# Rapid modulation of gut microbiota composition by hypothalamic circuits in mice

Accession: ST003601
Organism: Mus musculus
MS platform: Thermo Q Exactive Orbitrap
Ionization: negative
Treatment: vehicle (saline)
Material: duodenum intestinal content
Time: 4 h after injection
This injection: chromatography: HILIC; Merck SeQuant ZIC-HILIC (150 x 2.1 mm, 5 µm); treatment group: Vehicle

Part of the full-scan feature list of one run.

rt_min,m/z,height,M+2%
2.60,88.989,6.8e4,-
2.60,607.348,5.9e4,-
2.60,154.089,5.9e4,-
2.60,110.026,5.2e4,-
2.60,139.016,5.1e4,-
2.65,242.997,9.1e5,-
2.65,290.107,7.8e5,-
2.65,250.068,5.1e5,-
2.65,510.289,4.8e5,-
2.65,245.984,4.0e5,-
2.65,83.026,3.7e5,-
2.65,241.049,3.5e5,-
2.65,647.345,3.5e5,-
2.65,408.134,3.5e5,-
2.65,369.214,3.4e5,-
2.65,84.010,3.4e5,-
2.65,193.051,3.2e5,-
2.65,225.047,3.1e5,-
2.65,235.065,2.7e5,-
2.65,352.122,2.7e5,-
2.65,190.019,2.1e5,-
2.65,803.525,2.0e5,-
2.65,244.029,1.9e5,-
2.65,727.530,1.9e5,-
2.65,265.148,1.8e5,-
2.65,699.500,1.7e5,-
2.65,246.992,1.6e5,-
2.65,124.072,1.6e5,-
2.65,301.141,1.6e5,-
2.65,390.159,1.6e5,-
2.65,303.083,1.5e5,-
2.65,185.023,1.4e5,-
2.65,124.078,1.4e5,-
2.65,609.366,1.3e5,-
2.65,471.242,1.2e5,-
2.65,100.005,1.1e5,-
2.65,63.993,1.1e5,-
2.65,116.930,1.0e5,-
2.65,316.152,1.0e5,-
2.65,115.041,9.6e4,-
2.65,136.993,9.5e4,-
2.65,508.274,8.9e4,-
2.65,69.009,8.3e4,-
2.65,131.073,7.8e4,-
2.65,147.031,7.0e4,-
2.65,339.200,6.5e4,-
2.65,509.240,6.1e4,-
2.65,137.000,5.8e4,-
2.65,178.027,4.8e4,-
2.65,780.069,4.8e4,-
2.70,68.996,8.5e5,-
2.70,182.982,3.7e5,-
2.70,172.026,2.3e5,-
2.70,137.037,1.2e5,-
2.70,136.053,4.4e4,-
2.76,179.003,5.7e5,-
2.76,244.046,2.8e5,-
2.76,419.229,1.8e5,-
2.76,477.195,1.5e5,-
2.76,308.098,1.0e5,-
2.76,138.057,1.0e5,-
2.76,128.041,8.4e4,-
2.76,312.031,5.7e4,-
2.81,190.073,4.7e5,-
2.81,164.013,4.5e5,-
2.81,414.199,4.5e5,-
2.81,182.998,2.4e5,-
2.81,191.032,2.2e5,-
2.81,166.010,1.3e5,-
2.81,183.005,1.2e5,-
2.81,507.223,1.2e5,-
2.81,174.042,1.1e5,-
2.81,314.172,9.0e4,-
2.81,152.000,3.7e4,-
2.87,276.055,4.4e5,-
2.87,443.192,2.5e5,-
2.87,401.182,2.2e5,-
2.87,289.086,2.0e5,-
2.87,261.007,1.8e5,-
2.87,196.021,1.5e5,-
2.87,336.149,1.4e5,-
2.87,429.177,1.4e5,-
2.87,487.237,1.4e5,-
2.87,250.075,1.2e5,-
2.87,366.087,1.1e5,-
2.87,128.031,1.1e5,-
2.87,709.484,1.1e5,-
2.87,229.010,7.8e4,-
2.87,162.840,6.6e4,-
2.87,160.843,5.4e4,-
2.87,153.032,4.9e4,-
2.92,328.188,3.4e5,-
2.92,210.057,2.2e5,-
2.92,348.047,1.6e5,-
2.92,245.013,1.1e5,-
2.92,509.276,1.0e5,-
2.92,163.048,1.0e5,-
2.92,88.005,3.7e4,-
2.92,91.018,3.4e4,-
2.98,231.099,5.6e5,-
2.98,135.032,2.9e5,-
2.98,110.973,1.9e5,-
2.98,278.106,1.8e5,-
2.98,327.087,1.5e5,-
2.98,273.109,1.1e5,-
2.98,261.055,8.3e4,-
2.98,267.075,7.9e4,-
2.98,713.515,7.3e4,-
2.98,755.527,6.0e4,-
2.98,228.903,3.3e4,-
2.98,209.067,3.0e4,-
3.03,303.003,4.5e5,-
3.03,79.958,3.5e5,-
3.03,111.976,3.2e5,-
3.03,647.345,1.7e5,-
3.03,133.993,1.3e5,-
3.03,610.275,1.3e5,-
3.03,317.019,1.0e5,-
3.03,194.104,3.6e4,-
3.09,172.911,3.2e5,-
3.09,624.253,3.2e5,-
3.09,485.221,2.0e5,-
3.09,224.804,1.7e5,-
3.09,685.484,1.2e5,-
3.09,80.966,1.1e5,-
3.09,229.088,3.8e4,-
3.14,479.192,1.0e5,-
3.19,89.028,8.7e4,-
3.25,68.996,7.6e5,-
3.25,373.173,1.4e5,-
3.25,409.150,9.6e4,-
3.25,436.169,7.9e4,-
3.25,886.452,6.0e4,-
3.30,320.117,8.4e5,-
3.30,103.005,7.0e5,-
3.30,223.065,6.1e5,-
3.30,128.070,5.9e5,-
3.30,527.267,5.1e5,-
3.30,124.576,3.9e5,-
3.30,255.992,3.3e5,-
3.30,378.159,2.7e5,-
3.30,308.118,2.2e5,-
3.30,719.468,1.9e5,-
3.30,325.185,1.7e5,-
3.30,128.321,1.7e5,-
3.30,72.993,1.6e5,-
3.30,429.213,1.6e5,-
3.30,512.581,1.4e5,-
3.30,747.498,1.3e5,-
3.30,144.993,9.8e4,-
3.30,334.133,9.4e4,-
3.30,127.016,9.1e4,-
3.30,178.978,8.5e4,-
3.30,721.482,8.4e4,-
3.30,155.875,8.3e4,-
3.30,433.208,7.5e4,-
3.30,179.039,7.4e4,-
3.30,116.930,7.3e4,-
3.30,138.972,6.4e4,-
3.30,85.005,6.0e4,-
3.30,509.239,5.8e4,-
3.30,221.013,5.8e4,-
3.30,187.099,4.7e4,-
3.30,187.043,4.1e4,-
3.30,126.930,3.8e4,-
3.35,531.299,8.7e5,-
3.35,695.468,8.1e5,29
3.35,510.288,7.5e5,-
3.35,723.499,6.2e5,15
3.35,247.003,5.7e5,-
3.35,508.328,5.4e5,-
3.35,220.963,4.6e5,-
3.35,163.026,4.5e5,-
3.35,122.977,4.4e5,-
3.35,296.982,4.0e5,-
3.35,375.166,3.7e5,-
3.35,134.896,3.3e5,-
3.35,130.931,3.2e5,-
3.35,91.991,3.0e5,-
3.35,554.316,2.9e5,-
3.35,143.000,2.9e5,-
3.35,84.010,2.9e5,-
3.35,311.169,2.7e5,-
3.35,164.987,2.5e5,-
3.35,265.148,2.4e5,-
3.35,231.932,2.4e5,-
3.35,302.136,2.2e5,-
3.35,63.993,2.1e5,-
3.35,484.274,2.1e5,-
3.35,96.010,2.1e5,-
3.35,144.925,2.1e5,-
3.35,553.337,2.1e5,-
3.35,107.995,2.0e5,-
3.35,444.208,2.0e5,-
3.35,224.024,1.9e5,-
3.35,88.989,1.7e5,-
3.35,248.060,1.6e5,-
3.35,445.209,1.6e5,-
3.35,406.155,1.4e5,-
3.35,150.981,1.4e5,-
